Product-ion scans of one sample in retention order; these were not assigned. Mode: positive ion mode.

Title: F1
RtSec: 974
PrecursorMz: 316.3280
moz: [57.0671, 67.0569, 70.0689, 71.0667, 71.0881, 79.0566, 88.0785, 89.0824, 98.9582, 102.0958, 106.0888, 111.9297, 113.9537, 121.0938, 122.0694, 130.0754, 147.0817, 150.0780, 155.9865, 162.1281, 177.1233, 191.1503, 203.9017, 219.0807, 219.1201, 220.1178, 226.2194, 237.1076, 237.1617, 254.0565, 260.3141, 272.2992, 274.3041, 278.1418, 303.1289, 316.3269]
i: [4, 5, 25, 7, 15, 4, 100, 4, 7, 17, 71, 4, 5, 5, 4, 4, 8, 6, 4, 11, 5, 5, 4, 6, 9, 8, 5, 5, 7, 7, 10, 4, 13, 8, 4, 89]

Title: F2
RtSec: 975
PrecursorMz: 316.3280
moz: [57.0737, 70.0693, 71.0630, 74.0640, 81.0776, 85.1068, 88.0783, 102.0955, 102.1036, 105.0780, 106.0900, 107.0433, 108.0610, 108.0925, 124.9692, 125.9685, 130.0825, 146.9464, 182.1117, 187.1409, 193.0439, 197.0944, 226.1385, 226.1924, 236.9622, 254.2956, 256.1462, 261.1379, 278.1445, 298.3157, 299.3299, 316.3276]
i: [5, 28, 8, 5, 5, 19, 70, 14, 5, 5, 76, 4, 6, 7, 5, 5, 6, 6, 4, 9, 4, 6, 5, 6, 5, 4, 6, 5, 11, 28, 16, 100]

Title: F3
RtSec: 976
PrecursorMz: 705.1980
moz: [267.0030, 268.0041, 269.0091, 271.0059, 281.0583, 284.0525, 705.2009]
i: [1, 1, 1, 1, 1, 1, 100]

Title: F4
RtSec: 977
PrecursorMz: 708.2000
moz: [124.0914, 147.1200, 306.1343, 327.0830, 328.0938, 362.1951, 362.2177, 363.1963, 383.1482, 418.2352, 418.2556, 419.2600, 439.2085, 440.2142, 474.3215, 475.3236, 495.2657, 530.3902, 531.3828, 551.3335, 552.3369, 706.1963, 708.2016]
i: [1, 1, 2, 1, 1, 4, 1, 1, 1, 3, 12, 2, 2, 1, 33, 6, 2, 4, 2, 1, 1, 6, 100]

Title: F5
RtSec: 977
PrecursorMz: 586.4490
moz: [170.0424, 226.1049, 240.1216, 250.0665, 282.1699, 306.1309, 307.1379, 308.1354, 362.1938, 363.1946, 418.2589, 419.2617, 474.3214, 475.3279, 530.3851]
i: [2, 3, 4, 13, 7, 42, 7, 2, 60, 16, 71, 16, 100, 21, 3]

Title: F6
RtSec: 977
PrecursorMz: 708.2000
moz: [124.0924, 263.0917, 306.1355, 307.1309, 362.1935, 383.1514, 418.2561, 419.2691, 439.2007, 470.2190, 474.3214, 475.3210, 495.2776, 530.3874, 531.3927, 551.3440, 706.1970, 708.2003]
i: [4, 1, 2, 1, 4, 3, 11, 3, 1, 2, 19, 4, 3, 5, 2, 1, 3, 100]

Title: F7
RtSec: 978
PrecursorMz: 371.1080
moz: [73.0518, 100.9579, 116.0575, 133.0161, 148.0654, 149.0504, 149.1362, 177.1461, 191.0069, 192.9843, 207.0387, 207.9994, 222.9419, 248.9918, 249.9954, 250.9738, 251.9799, 252.9601, 253.9725, 257.9407, 265.0243, 265.0718, 267.0063, 268.0074, 268.9827, 270.0007, 273.9603, 277.2791, 281.0554, 283.0541, 285.0072, 293.9896, 294.8663, 297.0783, 315.0848, 325.3378]
i: [43, 4, 6, 20, 4, 12, 7, 4, 6, 21, 6, 6, 15, 29, 11, 100, 24, 19, 5, 5, 36, 4, 83, 13, 6, 6, 4, 5, 15, 12, 6, 6, 5, 5, 4, 5]

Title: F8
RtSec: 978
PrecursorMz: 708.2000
moz: [124.0906, 268.9971, 306.1288, 362.1977, 418.2598, 419.2649, 439.2105, 440.2024, 474.3173, 475.3261, 495.2704, 496.2711, 530.3766, 587.4313, 706.1763, 706.2022, 708.2014]
i: [2, 1, 2, 5, 5, 2, 2, 1, 17, 5, 3, 1, 5, 1, 1, 2, 100]

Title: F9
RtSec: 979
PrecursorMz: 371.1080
moz: [73.0490, 77.0228, 95.0897, 102.0978, 125.0934, 133.0164, 147.0690, 149.0483, 191.0104, 198.9794, 207.0021, 207.0361, 222.9405, 248.9976, 249.9968, 250.9749, 251.9668, 251.9818, 252.9523, 252.9916, 253.9509, 254.9395, 255.0558, 265.0221, 266.0331, 267.0053, 268.0035, 268.9774, 268.9883, 268.9985, 281.0529, 285.0183, 299.0602, 315.1793, 325.9850, 343.1172]
i: [54, 6, 10, 6, 4, 9, 6, 23, 11, 5, 5, 11, 17, 40, 8, 100, 17, 11, 20, 6, 5, 10, 12, 19, 7, 59, 23, 11, 4, 21, 9, 8, 6, 4, 5, 5]

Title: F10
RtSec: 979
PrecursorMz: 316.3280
moz: [57.0728, 70.0670, 70.0731, 71.0865, 72.0923, 81.0742, 85.1089, 86.0684, 88.0789, 88.1014, 89.0794, 98.9636, 99.0920, 99.9526, 102.0839, 102.0958, 106.0897, 115.9658, 119.9135, 131.0754, 148.0338, 149.1214, 154.0779, 167.1217, 190.9991, 196.0001, 201.1023, 212.0959, 227.2235, 232.1188, 237.1242, 252.0273, 274.2549, 298.3158, 299.3131, 316.3284]
i: [4, 41, 15, 4, 4, 4, 19, 5, 100, 4, 6, 8, 4, 4, 18, 16, 72, 11, 4, 4, 4, 13, 4, 5, 5, 5, 4, 6, 4, 4, 8, 5, 4, 9, 8, 67]

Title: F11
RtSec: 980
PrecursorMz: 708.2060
moz: [79.0598, 111.0475, 124.0892, 135.1190, 233.0587, 282.1674, 341.2878, 362.1943, 369.0923, 383.1367, 418.2579, 419.2527, 439.2130, 440.2083, 463.3200, 474.3198, 495.2605, 495.2813, 495.2950, 530.3807, 566.7882, 597.5348, 685.3761, 706.1972, 706.6375, 708.2038]
i: [1, 1, 3, 2, 1, 2, 4, 6, 2, 3, 8, 2, 5, 2, 2, 22, 2, 2, 2, 3, 2, 4, 1, 3, 2, 100]

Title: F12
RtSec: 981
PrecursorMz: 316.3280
moz: [57.0688, 62.0647, 68.0524, 70.0695, 71.0888, 72.0850, 77.0454, 85.1075, 88.0788, 89.0823, 95.0867, 102.0919, 104.1212, 106.0880, 108.0843, 109.0576, 118.9172, 131.9830, 137.0628, 160.0691, 166.0967, 174.1275, 192.9800, 197.0756, 212.1072, 213.1165, 214.1190, 219.0975, 236.1079, 244.2611, 258.2182, 278.0204, 278.1391, 297.3089, 298.3188, 298.3337]
i: [7, 4, 8, 36, 7, 4, 4, 5, 100, 10, 5, 13, 4, 86, 4, 6, 4, 6, 4, 4, 7, 4, 4, 5, 5, 7, 4, 5, 4, 4, 4, 5, 4, 5, 13, 4]

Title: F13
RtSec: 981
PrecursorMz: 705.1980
moz: [263.1148, 266.9957, 267.0267, 270.9889, 283.0529, 327.0852, 328.9623, 343.0134, 343.9995, 344.0156, 357.0696, 358.0672, 472.3023, 472.8053, 495.2710, 510.4640, 661.0215, 705.2011]
i: [1, 1, 1, 1, 1, 1, 1, 1, 1, 1, 1, 1, 1, 1, 1, 1, 1, 100]

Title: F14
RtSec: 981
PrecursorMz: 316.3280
moz: [70.0680, 71.0690, 79.0555, 83.0870, 88.0794, 89.0796, 91.0524, 95.1251, 102.0922, 106.0889, 106.1150, 117.0596, 117.9101, 120.9083, 121.9292, 124.9717, 143.0841, 143.1012, 147.1021, 152.9546, 156.0847, 159.0868, 166.1638, 180.8150, 189.0545, 198.1012, 201.0641, 227.9876, 237.1171, 249.9529, 254.2908, 261.1135, 272.2999, 298.3171, 299.3038, 316.3280]
i: [28, 4, 5, 8, 100, 13, 5, 4, 14, 91, 6, 4, 5, 3, 3, 9, 4, 3, 5, 5, 8, 5, 4, 8, 4, 4, 4, 4, 4, 6, 5, 11, 4, 10, 6, 66]

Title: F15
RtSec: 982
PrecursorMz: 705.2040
moz: [95.0844, 108.0800, 207.0386, 209.0380, 215.8918, 237.1284, 263.2411, 264.1968, 265.0243, 266.9971, 269.0144, 277.1454, 281.0445, 295.0033, 324.0787, 342.0266, 352.6605, 357.0757, 359.0721, 371.1720, 398.4487, 439.2179, 441.3233, 456.1843, 474.8835, 488.3469, 495.2731, 657.6503, 686.5785, 691.6954, 694.0193, 705.2023]
i: [1, 1, 1, 1, 1, 1, 1, 1, 1, 1, 1, 1, 1, 2, 1, 1, 1, 2, 1, 1, 1, 2, 1, 1, 1, 1, 1, 1, 1, 2, 1, 100]

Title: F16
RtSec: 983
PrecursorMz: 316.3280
moz: [70.0676, 70.0787, 71.0888, 85.1075, 88.0789, 89.0095, 91.0563, 93.0775, 98.9600, 101.9164, 102.0940, 102.1021, 106.0900, 107.0476, 107.0945, 118.9185, 119.0890, 123.0076, 125.0991, 126.9569, 134.1023, 136.0255, 141.9752, 147.0437, 147.1062, 213.1233, 226.2278, 232.2146, 236.1100, 238.1098, 254.2837, 255.3000, 259.1372, 293.8941, 298.3275, 316.3297]
i: [31, 13, 8, 9, 100, 4, 4, 4, 3, 4, 35, 7, 93, 3, 3, 5, 3, 3, 4, 3, 3, 6, 4, 4, 4, 4, 5, 8, 4, 3, 7, 3, 3, 7, 3, 67]

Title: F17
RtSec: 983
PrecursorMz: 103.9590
moz: [65.0439, 67.0615, 77.0449, 79.0738, 80.0497, 82.0728, 92.0535, 93.0599, 94.0422]
i: [32, 9, 9, 25, 10, 26, 100, 42, 11]

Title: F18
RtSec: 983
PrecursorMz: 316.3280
moz: [70.0669, 71.0694, 71.0914, 81.0763, 83.0854, 85.1034, 88.0791, 91.0603, 100.0801, 102.0941, 106.0885, 117.9674, 118.9187, 122.0717, 123.1190, 124.1088, 132.0535, 132.9755, 139.9716, 161.0778, 161.1157, 181.1461, 191.9872, 197.0820, 208.0986, 209.1374, 220.1048, 220.9870, 247.1754, 254.2940, 274.3102, 297.3123, 298.2092, 298.3033, 305.1355, 316.3292]
i: [29, 3, 9, 3, 7, 7, 100, 3, 5, 10, 57, 3, 4, 3, 6, 3, 3, 4, 3, 4, 3, 3, 3, 3, 3, 3, 3, 3, 3, 3, 3, 3, 3, 7, 3, 39]

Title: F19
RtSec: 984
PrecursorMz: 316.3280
moz: [65.0408, 68.0491, 70.0275, 70.0680, 71.0733, 71.0901, 79.0563, 83.0878, 85.1043, 88.0797, 89.0825, 95.0853, 102.0913, 105.0705, 106.0908, 107.0710, 119.9339, 123.0910, 154.9865, 163.1383, 166.9740, 181.1085, 206.1862, 212.1203, 221.1299, 237.1107, 254.2902, 272.3112, 277.1098, 278.1386, 283.3365, 286.0930, 298.3216, 299.3204, 300.3211, 316.3233]
i: [3, 3, 3, 26, 2, 7, 4, 4, 3, 100, 5, 3, 8, 5, 80, 3, 2, 3, 2, 2, 3, 2, 2, 3, 3, 6, 8, 3, 2, 3, 3, 2, 14, 3, 3, 62]

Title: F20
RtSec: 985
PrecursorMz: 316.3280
moz: [57.0754, 70.0692, 71.0870, 79.0583, 84.0839, 85.1033, 86.0622, 88.0784, 89.0794, 102.0961, 106.0901, 106.1214, 116.9103, 121.9274, 135.0897, 144.0808, 147.0870, 168.9691, 170.1912, 172.0874, 196.1141, 198.0558, 224.9682, 237.1195, 240.1053, 253.9730, 263.9346, 272.2977, 277.9521, 298.3145, 299.3286, 303.1389, 316.3267]
i: [5, 26, 11, 4, 3, 6, 3, 100, 3, 9, 95, 3, 3, 5, 3, 6, 3, 3, 3, 3, 3, 3, 3, 5, 3, 3, 4, 3, 3, 13, 3, 4, 58]

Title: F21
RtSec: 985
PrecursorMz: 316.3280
moz: [67.0572, 69.0770, 70.0706, 71.0886, 72.0797, 88.0802, 88.1107, 91.0509, 100.0831, 102.0980, 106.0921, 107.0913, 115.0574, 117.0740, 120.9138, 124.0900, 137.0652, 141.9780, 143.0924, 153.0638, 162.9058, 174.1014, 176.0873, 198.9913, 213.1199, 214.1191, 222.0883, 246.1860, 248.1476, 259.1077, 261.1145, 298.3188, 299.3166, 301.2636, 316.3311]
i: [5, 3, 15, 3, 5, 100, 5, 2, 5, 8, 68, 5, 6, 4, 3, 3, 2, 2, 5, 3, 11, 4, 2, 3, 3, 4, 2, 3, 4, 6, 6, 16, 4, 3, 58]

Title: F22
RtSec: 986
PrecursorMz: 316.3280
moz: [68.0508, 70.0679, 71.0741, 71.0889, 85.1008, 85.1102, 88.0791, 100.9619, 102.0935, 103.1075, 106.0891, 118.9124, 121.1102, 122.0057, 124.0885, 129.0520, 141.9933, 146.0725, 153.0293, 176.0347, 203.9790, 212.1115, 213.1158, 214.1208, 235.1052, 236.1206, 245.1052, 250.1490, 253.9833, 257.1179, 272.2991, 277.8364, 298.3174, 299.3185, 305.9895, 316.3256]
i: [4, 29, 6, 6, 3, 3, 100, 4, 14, 3, 64, 3, 6, 3, 3, 3, 3, 3, 4, 4, 4, 6, 6, 6, 3, 3, 5, 4, 3, 5, 3, 3, 15, 11, 4, 55]

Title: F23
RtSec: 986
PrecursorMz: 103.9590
moz: [65.0370, 66.0383, 66.0500, 67.0621, 77.0432, 78.0319, 80.0522, 92.0522, 93.0580]
i: [8, 16, 8, 8, 14, 8, 12, 100, 7]

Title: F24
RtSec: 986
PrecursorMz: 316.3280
moz: [57.0721, 67.0562, 69.0776, 70.0677, 71.0731, 71.0879, 83.0898, 84.0484, 86.0643, 88.0802, 89.0628, 89.0822, 90.0858, 93.0751, 102.0936, 103.1017, 106.0879, 116.0736, 122.0883, 124.9655, 134.1098, 140.0522, 141.9869, 157.0740, 158.0878, 158.1019, 169.0605, 176.1393, 180.9973, 238.1160, 244.1953, 254.2927, 263.1374, 298.3170, 299.3301, 316.3293]
i: [10, 3, 3, 28, 6, 11, 9, 3, 4, 100, 4, 10, 3, 4, 8, 3, 69, 5, 3, 6, 4, 4, 3, 3, 4, 4, 4, 5, 3, 4, 3, 6, 5, 18, 6, 90]

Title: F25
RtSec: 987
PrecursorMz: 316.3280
moz: [58.0739, 68.0530, 70.0693, 71.0705, 71.0854, 85.1064, 86.1079, 88.0773, 89.0733, 91.0609, 95.0895, 102.0964, 106.0905, 107.0902, 108.1038, 124.9717, 147.0969, 158.1028, 173.9801, 183.0450, 203.1537, 213.1217, 221.0843, 236.1145, 236.1754, 262.1196, 263.1170, 272.3136, 277.1646, 283.3260, 298.2957, 298.3181, 298.3300, 299.3080, 303.1615, 316.3264]
i: [3, 3, 20, 6, 3, 3, 10, 95, 8, 5, 3, 22, 71, 13, 7, 3, 3, 5, 3, 3, 5, 6, 3, 6, 3, 4, 4, 3, 3, 4, 6, 7, 6, 6, 3, 100]

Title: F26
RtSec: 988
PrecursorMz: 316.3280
moz: [60.0447, 68.0549, 70.0706, 71.0712, 83.0886, 85.1038, 86.0636, 88.0792, 89.0828, 95.0864, 102.0988, 106.0889, 107.0965, 111.0038, 116.9121, 119.0916, 120.0910, 131.0881, 146.1006, 148.1130, 149.0305, 161.9038, 168.9625, 180.9963, 186.0535, 211.0977, 213.1159, 220.1405, 236.1108, 244.2679, 254.2989, 268.9833, 278.1470, 298.3144, 299.3253, 316.3271]
i: [3, 4, 21, 3, 2, 6, 3, 100, 12, 3, 10, 86, 3, 3, 3, 2, 7, 2, 5, 3, 3, 3, 2, 3, 3, 3, 8, 3, 3, 3, 3, 4, 3, 19, 6, 50]

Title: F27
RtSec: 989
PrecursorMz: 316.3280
moz: [70.0689, 71.0712, 71.0921, 72.0835, 85.1016, 85.1083, 87.0694, 88.0791, 89.0826, 90.0821, 102.0955, 103.1003, 106.0903, 107.0910, 118.1006, 135.0205, 136.0717, 137.8451, 150.1057, 160.0786, 165.0762, 189.0876, 212.1444, 213.1170, 214.1136, 216.1758, 221.0926, 236.1105, 237.1216, 240.8387, 271.0980, 272.3104, 292.9748, 298.3127, 306.0063, 316.3280]
i: [30, 6, 3, 3, 3, 3, 2, 100, 3, 3, 12, 3, 77, 16, 7, 3, 3, 3, 5, 3, 3, 3, 3, 3, 3, 3, 3, 6, 6, 10, 3, 6, 3, 29, 3, 67]

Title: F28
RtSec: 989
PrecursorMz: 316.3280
moz: [70.0689, 71.0741, 85.0953, 85.1056, 88.0793, 89.0860, 91.0559, 95.0895, 103.1031, 104.0734, 106.0884, 107.0880, 109.0476, 110.0326, 121.9177, 132.0625, 134.0852, 146.1240, 148.0109, 148.0906, 161.9026, 164.9049, 172.1076, 183.9900, 211.1042, 231.1308, 235.1003, 251.0506, 255.2993, 260.1499, 270.2774, 271.2836, 278.1437, 298.3233, 302.1660, 316.3293]
i: [70, 3, 8, 10, 88, 4, 4, 4, 4, 4, 89, 7, 4, 6, 4, 4, 4, 10, 4, 4, 4, 5, 6, 4, 4, 5, 4, 5, 9, 8, 4, 4, 4, 8, 5, 100]

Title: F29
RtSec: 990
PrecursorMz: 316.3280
moz: [68.0541, 70.0689, 71.0879, 72.0960, 85.1049, 88.0794, 89.0828, 91.0612, 95.0643, 98.1024, 102.0963, 103.0920, 106.0904, 107.0889, 113.1339, 116.0476, 119.0643, 124.0919, 131.0676, 135.8455, 144.0875, 179.0637, 188.1045, 197.0279, 220.2062, 229.0823, 237.1108, 270.2908, 287.1296, 293.9889, 296.3116, 298.3099, 298.3246, 298.3388, 299.3121, 316.3248]
i: [5, 34, 8, 5, 2, 65, 4, 4, 2, 2, 23, 3, 56, 2, 2, 3, 3, 5, 2, 3, 3, 2, 5, 4, 3, 3, 2, 2, 3, 2, 2, 7, 7, 4, 2, 100]

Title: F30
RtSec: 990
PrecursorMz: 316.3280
moz: [70.0692, 71.0911, 72.0766, 72.0867, 79.0562, 85.1027, 88.0797, 89.0886, 89.1145, 90.0310, 102.0933, 103.0951, 106.0890, 107.0959, 118.9106, 125.9783, 132.0709, 132.0841, 153.0447, 165.9751, 169.7873, 194.0939, 199.1035, 213.1171, 214.1147, 221.0940, 237.1152, 238.1053, 244.2712, 255.2896, 278.1463, 278.1915, 298.3147, 298.3493, 299.3297, 316.3251]
i: [22, 5, 15, 3, 2, 7, 100, 7, 5, 7, 20, 2, 49, 3, 3, 6, 3, 3, 2, 3, 3, 3, 3, 2, 5, 2, 4, 5, 3, 11, 9, 3, 13, 9, 5, 74]

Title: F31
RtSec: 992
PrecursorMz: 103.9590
moz: [65.0398, 77.0421, 79.0564, 91.0436, 92.0514]
i: [27, 23, 25, 10, 100]

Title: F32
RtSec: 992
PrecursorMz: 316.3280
moz: [57.0733, 62.0598, 70.0708, 85.1068, 86.0662, 88.0786, 89.0819, 98.9748, 102.0946, 103.0883, 103.0980, 104.0039, 104.1032, 106.0900, 120.9135, 128.9790, 140.1478, 147.9857, 157.0564, 162.1073, 168.9746, 182.1061, 194.1001, 209.1139, 213.1189, 226.2274, 238.1138, 258.3106, 262.1286, 263.1260, 272.2753, 283.0578, 294.0042, 298.3167, 300.3183, 316.3252]
i: [2, 4, 9, 10, 6, 100, 2, 2, 17, 3, 2, 3, 3, 78, 5, 2, 3, 3, 2, 3, 3, 5, 3, 4, 5, 2, 10, 3, 3, 4, 6, 3, 4, 18, 3, 69]

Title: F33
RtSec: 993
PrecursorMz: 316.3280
moz: [69.0478, 70.0691, 71.0894, 88.0795, 89.0583, 89.0861, 91.0583, 102.0953, 106.0898, 107.0960, 120.9181, 133.0401, 143.9804, 147.1051, 163.1427, 169.9700, 173.1032, 198.1072, 213.1179, 217.1021, 238.1093, 238.1221, 243.0404, 246.0254, 254.2792, 255.2860, 256.2967, 272.3114, 275.2122, 292.0034, 298.3133, 299.3144, 304.0334, 307.9756, 312.6888, 316.3284]
i: [5, 24, 14, 66, 4, 4, 7, 15, 77, 5, 2, 3, 3, 3, 2, 4, 2, 3, 7, 2, 3, 3, 6, 2, 2, 4, 5, 5, 2, 3, 9, 5, 3, 4, 6, 100]

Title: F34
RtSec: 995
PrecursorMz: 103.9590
moz: [65.0434, 66.0500, 77.0409, 78.0385, 80.0552, 92.0517, 93.0596]
i: [21, 28, 27, 9, 18, 100, 85]

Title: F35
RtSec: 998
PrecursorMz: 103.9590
moz: [62.0185, 65.0430, 66.0465, 77.0432, 92.0539, 93.0597]
i: [6, 47, 5, 11, 100, 52]

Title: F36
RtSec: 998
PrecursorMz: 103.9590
moz: [58.0722, 65.0445, 66.0501, 67.0549, 77.0424, 79.0541, 80.0539, 92.0521, 92.0617, 93.0589]
i: [15, 84, 39, 50, 49, 15, 34, 100, 46, 65]

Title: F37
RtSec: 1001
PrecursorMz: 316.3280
moz: [70.0680, 71.0686, 71.0904, 85.1058, 86.0634, 88.0789, 102.0914, 103.1017, 106.0892, 107.0526, 107.0666, 107.0919, 121.1019, 131.9578, 141.9703, 144.9775, 186.0866, 196.9503, 199.1183, 211.0973, 213.1152, 217.1157, 222.0868, 227.0664, 236.1109, 254.2844, 255.2969, 272.3039, 273.3183, 275.0778, 278.1495, 292.9805, 298.3167, 299.3233, 300.3419, 316.3275]
i: [25, 4, 6, 9, 4, 97, 13, 6, 90, 2, 4, 6, 3, 3, 5, 3, 2, 3, 4, 3, 6, 2, 2, 2, 6, 9, 6, 2, 3, 3, 4, 4, 31, 4, 2, 100]

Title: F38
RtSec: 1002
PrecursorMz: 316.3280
moz: [70.0690, 71.0877, 85.1039, 86.0591, 88.0784, 89.0775, 95.0889, 100.0742, 102.0950, 103.1001, 106.0888, 144.0863, 148.9207, 150.0851, 184.9595, 213.1163, 223.8727, 237.1156, 238.1254, 254.2880, 268.1160, 272.3024, 282.3211, 297.3039, 298.3173, 316.3278]
i: [34, 7, 6, 4, 72, 5, 5, 2, 15, 3, 85, 3, 3, 2, 2, 6, 2, 5, 2, 5, 2, 5, 2, 2, 23, 100]

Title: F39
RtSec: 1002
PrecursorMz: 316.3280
moz: [70.0669, 71.0876, 85.1026, 86.0634, 88.0789, 89.0807, 93.0705, 102.0964, 106.0899, 107.0910, 137.0916, 141.0928, 158.1080, 160.8969, 163.0891, 172.0936, 173.1177, 173.9770, 180.0868, 190.1677, 212.1242, 219.0304, 220.9982, 236.1183, 237.1125, 238.1110, 249.1218, 254.2884, 272.3028, 278.1492, 298.3186, 299.3291, 301.1418, 316.3275]
i: [32, 5, 7, 4, 97, 4, 3, 8, 63, 8, 2, 2, 3, 2, 3, 4, 3, 2, 3, 2, 3, 3, 2, 3, 4, 4, 2, 4, 6, 6, 29, 3, 2, 100]

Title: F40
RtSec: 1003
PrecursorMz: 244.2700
moz: [83.0618, 107.0635, 124.0910, 148.0900]
i: [5, 10, 100, 10]

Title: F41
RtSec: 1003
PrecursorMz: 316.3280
moz: [57.0756, 70.0587, 70.0705, 71.0854, 71.0923, 85.1056, 88.0797, 89.0833, 102.0953, 103.0981, 106.0904, 108.0060, 124.0956, 149.0731, 159.1237, 160.1163, 165.0938, 172.1208, 174.1309, 184.0967, 208.9977, 213.1138, 234.1194, 248.9989, 252.9612, 254.2867, 263.1113, 272.2978, 278.1430, 287.2515, 298.3180, 299.3199, 316.3278]
i: [2, 2, 15, 2, 3, 9, 80, 4, 8, 2, 67, 3, 2, 2, 4, 2, 3, 4, 4, 2, 2, 4, 4, 2, 2, 3, 3, 6, 5, 2, 30, 6, 100]
